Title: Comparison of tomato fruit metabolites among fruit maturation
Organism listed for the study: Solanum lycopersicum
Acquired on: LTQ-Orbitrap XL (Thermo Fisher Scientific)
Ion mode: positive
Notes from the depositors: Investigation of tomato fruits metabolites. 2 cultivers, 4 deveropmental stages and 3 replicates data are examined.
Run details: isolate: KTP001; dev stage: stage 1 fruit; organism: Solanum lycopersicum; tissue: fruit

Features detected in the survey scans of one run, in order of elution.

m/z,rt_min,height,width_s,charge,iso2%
284.128,17.00,3.5e4,9,-,-
315.134,17.04,9.2e4,11,-,-
199.264,17.04,6.6e4,32,-,-
327.045,17.04,5.0e4,9,-,-
577.995,17.04,3.1e4,8,-,-
436.218,17.07,1.3e5,13,1,-
401.181,17.07,4.8e4,13,-,-
577.977,17.07,3.7e4,8,-,-
249.060,17.10,4.3e4,11,-,-
462.176,17.10,4.3e4,11,-,-
383.170,17.10,3.8e4,13,-,-
135.117,17.10,3.8e4,15,-,-
183.078,17.13,4.8e4,9,-,-
388.160,17.16,1.0e5,9,-,-
578.295,17.19,3.1e4,24,-,-
127.039,17.23,2.1e5,234,-,-
235.175,17.26,4.0e4,39,-,-
235.185,17.26,3.9e4,17,-,-
327.075,17.32,4.9e4,10,-,-
455.191,17.35,4.3e4,8,-,-
473.202,17.39,1.0e5,12,1,-
207.138,17.39,6.1e4,13,-,-
490.228,17.39,4.0e4,13,-,-
577.962,17.39,3.7e4,15,-,-
327.060,17.42,6.8e4,9,-,-
199.265,17.42,6.4e4,18,-,-
578.028,17.45,3.2e4,9,-,-
151.097,17.45,3.1e4,43,-,-
207.159,17.48,1.4e5,22,1,-
578.012,17.48,3.8e4,15,-,-
327.065,17.51,4.9e4,23,-,-
476.191,17.51,3.7e4,13,-,-
434.238,17.54,1.0e5,18,1,-
252.217,17.54,5.3e4,28,-,-
599.197,17.54,4.0e4,9,-,-
436.218,17.57,1.1e5,13,-,-
272.186,17.57,7.4e4,28,1,-
325.057,17.57,7.0e4,11,2,-
449.108,17.57,6.7e4,13,1,-
633.143,17.57,4.3e4,11,1,-
608.385,17.57,3.6e4,7,-,-
578.238,17.57,3.4e4,15,-,-
235.184,17.60,3.9e4,15,-,-
578.085,17.60,3.6e4,30,-,-
578.050,17.60,3.4e4,26,-,-
327.081,17.63,5.2e4,16,-,-
371.206,17.63,4.7e4,14,-,-
235.176,17.63,4.3e4,14,-,-
209.154,17.63,4.2e4,14,-,-
135.117,17.63,3.5e4,26,-,-
102.093,17.63,3.1e4,11,-,-
327.054,17.69,4.3e4,11,-,-
578.041,17.69,3.2e4,22,-,-
312.123,17.72,8.8e4,11,-,-
327.072,17.72,5.4e4,18,-,-
577.770,17.72,3.3e4,9,-,-
577.998,17.75,4.5e4,20,-,-
267.159,17.75,3.7e4,39,-,-
199.269,17.79,6.1e4,12,-,-
578.009,17.82,3.7e4,10,-,-
327.066,17.88,5.6e4,13,-,-
348.202,17.88,3.6e4,49,-,-
249.061,17.88,3.1e4,12,-,-
327.061,17.91,4.0e4,17,-,-
577.955,17.91,3.3e4,15,-,-
476.191,17.95,5.7e4,13,1,-
314.139,17.98,4.6e4,10,-,-
235.174,17.98,3.6e4,34,-,-
727.208,18.01,1.9e5,11,1,8
595.166,18.01,5.0e4,10,-,-
800.346,18.01,3.6e4,12,-,-
578.087,18.01,3.3e4,29,-,-
199.265,18.04,6.4e4,27,-,-
327.057,18.04,4.5e4,15,-,-
578.063,18.10,3.7e4,64,3,-
578.024,18.14,3.4e4,25,-,-
235.176,18.17,3.2e4,11,-,-
237.087,18.20,3.8e4,257,-,-
578.190,18.20,3.4e4,10,-,-
578.171,18.23,3.2e4,11,-,-
578.134,18.23,3.1e4,33,-,-
436.342,18.26,4.8e4,221,-,-
199.265,18.30,7.0e4,10,-,-
317.150,18.30,3.2e4,10,-,-
436.218,18.33,3.8e4,13,-,-
410.144,18.36,8.1e4,13,1,-
327.046,18.36,4.8e4,15,-,-
577.870,18.36,4.6e4,12,-,-
135.117,18.36,4.3e4,11,-,-
577.903,18.36,3.4e4,21,-,-
577.826,18.42,3.6e4,21,-,-
191.143,18.42,3.5e4,13,-,-
371.206,18.45,1.3e5,15,1,-
209.154,18.45,1.0e5,13,-,-
352.233,18.45,4.0e4,52,-,-
577.805,18.45,3.7e4,13,-,-
578.110,18.52,3.9e4,11,-,-
698.302,18.61,7.0e4,11,1,-
199.264,18.65,6.2e4,25,-,-
578.290,18.65,3.5e4,11,-,-
327.055,18.68,5.2e4,13,-,-
235.175,18.68,5.0e4,37,-,-
440.191,18.68,3.9e4,10,-,-
320.186,18.77,5.9e4,11,-,-
199.266,18.77,5.9e4,19,-,-
578.059,18.77,3.7e4,13,-,-
517.276,18.77,3.3e4,10,-,-
238.191,18.81,1.2e5,15,1,-
578.041,18.81,4.1e4,40,-,-
578.272,18.90,3.8e4,19,-,-
327.073,18.96,5.2e4,29,-,-
578.097,18.96,3.1e4,29,-,-
610.395,19.00,5.7e4,10,-,-
814.459,19.03,9.3e4,12,1,-
295.102,19.03,6.0e4,12,-,-
325.113,19.03,4.5e4,12,-,-
432.698,19.03,3.9e4,14,-,-
644.320,19.03,3.2e4,10,-,-
457.155,19.03,3.2e4,12,-,-
127.039,19.06,1.7e5,65,-,-
284.018,19.06,5.2e4,27,-,-
306.191,19.06,5.1e4,48,-,-
577.772,19.06,3.8e4,10,-,-
327.066,19.09,5.2e4,15,-,-
577.989,19.09,4.0e4,10,-,-
577.937,19.09,3.8e4,21,-,-
578.059,19.16,3.5e4,19,-,-
199.267,19.19,7.7e4,21,-,-
578.030,19.25,3.9e4,15,-,-
327.079,19.29,4.3e4,25,-,-
577.811,19.32,3.5e4,13,-,-
538.228,19.35,3.2e4,12,-,-
503.191,19.38,4.6e4,8,-,-
595.166,19.41,9.2e4,11,1,-
492.244,19.41,6.4e4,11,-,-
327.069,19.41,5.3e4,17,-,-
577.979,19.45,3.4e4,21,-,-
327.060,19.54,6.0e4,17,-,-
327.068,19.57,4.5e4,17,-,-
235.175,19.57,3.4e4,36,-,-
577.918,19.60,4.9e4,25,-,-
577.897,19.60,4.3e4,15,-,-
327.079,19.73,6.1e4,15,-,-
225.112,19.73,4.1e4,11,-,-
130.526,19.73,3.8e4,19,-,-
282.218,19.76,8.9e4,13,-,-
577.970,19.79,3.5e4,40,-,-
578.058,19.79,3.3e4,29,-,-
594.400,19.82,1.2e5,9,1,-
1050.547,19.82,3.4e4,9,1,-
235.184,19.85,5.6e4,26,-,-
295.102,19.85,4.6e4,9,-,-
235.176,19.92,6.9e4,13,-,-
199.265,19.92,6.9e4,27,-,-
578.011,19.92,3.7e4,23,-,-
625.176,19.92,3.2e4,8,-,-
578.114,20.01,4.1e4,27,-,-
695.292,20.04,5.7e4,11,1,-
841.351,20.04,4.1e4,13,1,-
677.282,20.04,3.1e4,11,-,-
235.176,20.11,3.9e4,29,-,-
578.250,20.20,3.4e4,11,-,-
332.207,20.30,4.7e4,53,-,-
578.184,20.30,3.6e4,10,-,-
578.159,20.36,3.8e4,40,-,-
457.207,20.39,1.1e5,13,1,-
199.265,20.39,6.8e4,82,-,-
439.196,20.39,3.3e4,8,-,-
327.087,20.43,5.9e4,21,-,-
260.222,20.43,3.2e4,8,-,-
199.267,20.46,4.6e4,29,-,-
578.124,20.49,4.1e4,29,-,-
578.194,20.49,3.8e4,19,-,-
374.196,20.52,5.6e4,9,-,-
577.990,20.55,4.1e4,10,-,-
536.249,20.55,3.8e4,13,-,-
199.263,20.58,7.0e4,10,-,-
592.384,20.68,5.6e4,13,1,-
578.206,20.68,3.8e4,19,-,-
578.254,20.68,3.3e4,15,-,-
538.218,20.71,5.3e4,13,-,-
327.068,20.71,4.0e4,13,-,-
235.176,20.78,5.0e4,15,-,-
237.187,20.81,4.3e4,218,-,-
594.400,20.84,6.1e4,19,-,-
577.942,20.84,3.1e4,8,-,-
812.443,20.87,4.9e4,10,-,-
536.249,20.87,4.1e4,10,-,-
327.088,20.90,3.5e4,23,-,-
209.154,20.94,5.2e4,19,-,-
239.128,20.94,3.5e4,15,-,-
578.299,20.94,3.4e4,15,-,-
327.080,20.97,4.5e4,29,-,-
346.222,21.00,4.9e4,72,-,-
578.268,21.00,3.2e4,10,-,-
592.384,21.06,5.8e4,13,1,-
388.175,21.06,5.3e4,13,-,-
578.246,21.09,3.6e4,8,-,-
578.138,21.19,3.2e4,11,-,-
916.490,21.22,1.5e5,11,1,-
327.073,21.22,6.4e4,21,-,-
199.266,21.25,6.3e4,24,-,-
832.469,21.25,5.4e4,10,1,-
653.325,21.25,3.9e4,10,-,-
577.899,21.31,5.0e4,14,-,-
577.915,21.31,4.2e4,15,-,-
577.832,21.31,3.3e4,10,-,-
273.170,21.31,3.1e4,10,-,-
190.071,21.31,3.1e4,30,-,-
163.060,21.34,2.3e5,22,1,-
810.415,21.34,2.2e5,19,2,-
259.081,21.34,1.2e5,22,-,-
115.039,21.34,9.9e4,10,-,-
756.453,21.34,8.4e4,8,1,-
116.728,21.34,7.7e4,6,-,-
444.751,21.34,7.7e4,8,-,-
199.263,21.34,7.2e4,19,-,-
554.780,21.34,7.1e4,8,-,-
241.071,21.34,7.0e4,22,-,-
378.730,21.34,6.7e4,8,2,-
539.301,21.34,6.4e4,14,2,-
888.495,21.34,5.4e4,12,1,-
818.413,21.34,4.4e4,12,2,-
199.260,21.34,4.2e4,19,-,-
390.249,21.34,3.9e4,48,-,-
190.066,21.34,3.6e4,35,-,-
190.043,21.34,3.4e4,33,-,-
578.072,21.34,3.4e4,37,-,-
190.077,21.34,3.1e4,17,-,-
190.041,21.34,3.1e4,47,-,-
525.286,21.36,1.2e5,8,2,-
191.143,21.36,1.2e5,13,1,-
1270.607,21.36,8.4e4,10,1,32
487.166,21.36,8.3e4,21,-,-
414.337,21.36,7.6e4,10,-,-
327.061,21.36,7.2e4,19,-,-
619.208,21.36,4.9e4,21,-,-
235.175,21.36,4.3e4,14,-,-
577.816,21.36,4.1e4,17,-,-
577.927,21.36,3.4e4,21,-,-
1032.538,21.36,3.1e4,10,-,-
421.186,21.39,6.8e4,12,-,-
577.953,21.39,3.1e4,14,-,-
577.980,21.39,3.1e4,14,-,-
502.265,21.39,3.1e4,14,-,-
474.233,21.42,1.2e5,12,1,-
578.056,21.42,4.5e4,18,-,-
273.076,21.45,7.6e4,12,-,-
235.184,21.45,6.8e4,21,-,-
209.154,21.45,6.1e4,17,-,-
235.176,21.45,4.3e4,35,-,-
199.264,21.48,6.7e4,18,-,-
548.307,21.54,1.5e5,24,2,-
445.253,21.54,4.9e4,11,-,-
577.784,21.54,4.1e4,11,-,-
577.673,21.54,3.9e4,21,-,-
190.072,21.54,3.7e4,45,-,-
190.063,21.54,3.5e4,37,-,-
459.756,21.54,3.2e4,22,-,-
190.081,21.54,3.2e4,39,-,-
612.411,21.57,1.9e5,9,1,-
1068.559,21.57,1.2e5,11,1,23
543.296,21.57,1.0e5,11,-,-
450.358,21.57,8.8e4,11,1,-
327.052,21.57,5.4e4,16,-,-
525.778,21.57,4.0e4,16,-,-
578.037,21.57,3.6e4,30,-,-
190.078,21.57,3.3e4,33,-,-
190.048,21.57,3.3e4,45,-,-
363.725,21.57,3.2e4,22,-,-
199.267,21.60,8.0e4,18,-,-
536.768,21.60,4.1e4,24,-,-
190.036,21.60,3.2e4,35,-,-
327.064,21.63,5.1e4,25,-,-
577.948,21.63,3.3e4,13,-,-
577.847,21.66,3.2e4,32,-,-
578.260,21.78,3.7e4,36,-,-
889.240,21.81,1.1e5,11,1,-
199.268,21.81,5.4e4,27,-,-
578.197,21.81,4.2e4,44,-,-
327.080,21.84,5.0e4,16,-,-
459.222,21.90,9.2e4,14,1,-
190.057,21.92,3.7e4,8,-,-
247.133,21.97,8.9e4,13,-,-
918.475,21.97,8.1e4,8,-,-
756.453,21.99,1.7e5,11,1,13
468.270,21.99,1.3e5,13,2,-
332.280,21.99,7.8e4,8,-,-
811.418,21.99,6.9e4,20,-,-
265.143,21.99,5.6e4,17,-,-
486.716,21.99,3.9e4,9,-,-
578.107,21.99,3.2e4,57,-,-
470.747,22.01,9.0e4,8,-,-
319.489,22.01,5.5e4,8,3,-
190.055,22.01,3.9e4,29,-,-
229.627,22.01,3.5e4,9,-,-
190.050,22.01,3.4e4,76,-,-
482.285,22.04,1.2e5,14,2,-
327.055,22.04,5.0e4,14,-,-
289.092,22.04,4.6e4,11,-,-
918.463,22.06,4.8e4,11,-,-
327.059,22.06,3.4e4,8,-,-
578.030,22.08,3.8e4,11,-,-
327.066,22.11,3.9e4,7,-,-
577.975,22.13,4.0e4,7,3,-
534.291,22.15,2.1e5,11,2,-
578.297,22.15,4.5e4,28,-,-
578.243,22.15,3.8e4,35,-,-
320.207,22.15,3.2e4,22,-,-
259.081,22.15,3.2e4,15,-,-
578.217,22.15,3.2e4,7,-,-
548.307,22.18,9.8e4,8,2,-
967.308,22.18,3.2e4,7,-,-
578.352,22.18,3.1e4,14,-,-
327.086,22.21,4.7e4,9,-,-
457.155,22.24,1.3e5,15,1,-
284.128,22.24,1.1e5,13,-,-
110.060,22.26,3.8e4,41,-,-
578.259,22.26,3.1e4,9,-,-
542.288,22.30,1.0e5,11,2,-
448.342,22.30,7.9e4,11,1,-
327.079,22.30,5.0e4,12,-,-
285.170,22.30,3.2e4,46,-,-
670.417,22.33,3.9e4,10,-,-
679.297,22.36,8.1e4,12,1,-
199.271,22.36,6.2e4,34,-,-
781.329,22.39,8.9e4,15,1,-
650.390,22.39,5.3e4,10,-,-
888.495,22.46,3.8e4,11,1,-
199.273,22.49,6.1e4,15,-,-
578.118,22.49,3.8e4,43,3,-
652.406,22.55,5.4e4,15,1,-
578.363,22.55,3.2e4,23,-,-
327.075,22.58,4.4e4,13,-,-
288.253,22.62,4.9e4,15,-,-
327.070,22.71,5.7e4,50,-,-
235.175,22.71,3.4e4,17,-,-
199.277,22.81,6.0e4,13,-,-
183.102,22.84,7.5e4,252,-,-
578.220,22.93,4.1e4,35,-,-
235.175,22.93,3.4e4,28,-,-
951.480,22.96,7.5e4,10,1,-
327.060,22.96,7.4e4,8,-,-
578.333,22.96,4.1e4,21,-,-
578.101,22.96,3.4e4,34,-,-
814.458,22.99,6.9e4,9,1,-
241.071,22.99,6.2e4,11,-,-
946.502,22.99,4.9e4,8,1,-
578.075,22.99,3.6e4,48,-,-
190.063,22.99,3.5e4,71,-,-
578.256,22.99,3.1e4,10,-,-
163.060,23.01,2.1e5,13,-,-
577.309,23.01,1.5e5,13,2,-
259.081,23.01,1.2e5,9,-,-
115.039,23.01,7.6e4,11,-,-
407.733,23.01,5.4e4,9,-,-
565.771,23.01,4.6e4,8,-,-
123.173,23.01,4.4e4,8,-,-
578.272,23.01,4.1e4,19,-,-
235.186,23.01,4.0e4,24,-,-
392.727,23.01,3.8e4,8,-,-
554.780,23.01,3.6e4,9,2,-
619.208,23.01,3.6e4,9,-,-
326.706,23.01,3.4e4,8,-,-
190.037,23.01,3.2e4,19,-,-
190.041,23.01,3.1e4,20,-,-
473.754,23.04,8.2e4,9,2,-
327.065,23.04,6.0e4,32,-,-
487.166,23.04,5.2e4,9,-,-
889.240,23.04,4.2e4,11,-,-
488.759,23.04,3.6e4,13,-,-
199.274,23.06,5.7e4,20,-,-
578.049,23.09,3.4e4,11,3,-
257.138,23.09,3.2e4,75,-,-
235.184,23.12,7.6e4,21,-,-
199.278,23.12,7.4e4,26,-,-
327.076,23.12,6.0e4,5,-,-
578.242,23.12,4.5e4,11,-,-
578.262,23.12,4.3e4,13,-,-
102.090,23.12,3.5e4,18,-,-
634.395,23.15,5.1e4,9,-,-
578.284,23.18,4.1e4,17,-,-
110.060,23.18,4.1e4,17,-,-
314.139,23.24,1.8e5,13,1,-
199.278,23.27,6.5e4,17,-,-
1034.553,23.27,5.5e4,11,-,-
360.238,23.27,3.4e4,30,-,-
526.293,23.34,8.3e4,9,2,-
416.352,23.34,5.2e4,11,-,-
121.101,23.43,3.3e4,53,-,-
578.249,23.43,3.1e4,32,-,-
923.282,23.49,6.6e4,9,1,-
578.239,23.53,4.2e4,17,-,-
578.112,23.53,4.1e4,15,-,-
578.057,23.53,3.6e4,28,-,-
578.225,23.53,3.4e4,21,-,-
199.280,23.56,7.7e4,20,-,-
578.294,23.59,3.5e4,24,-,-
325.113,23.62,2.3e5,11,1,-
1110.569,23.62,9.1e4,9,1,-
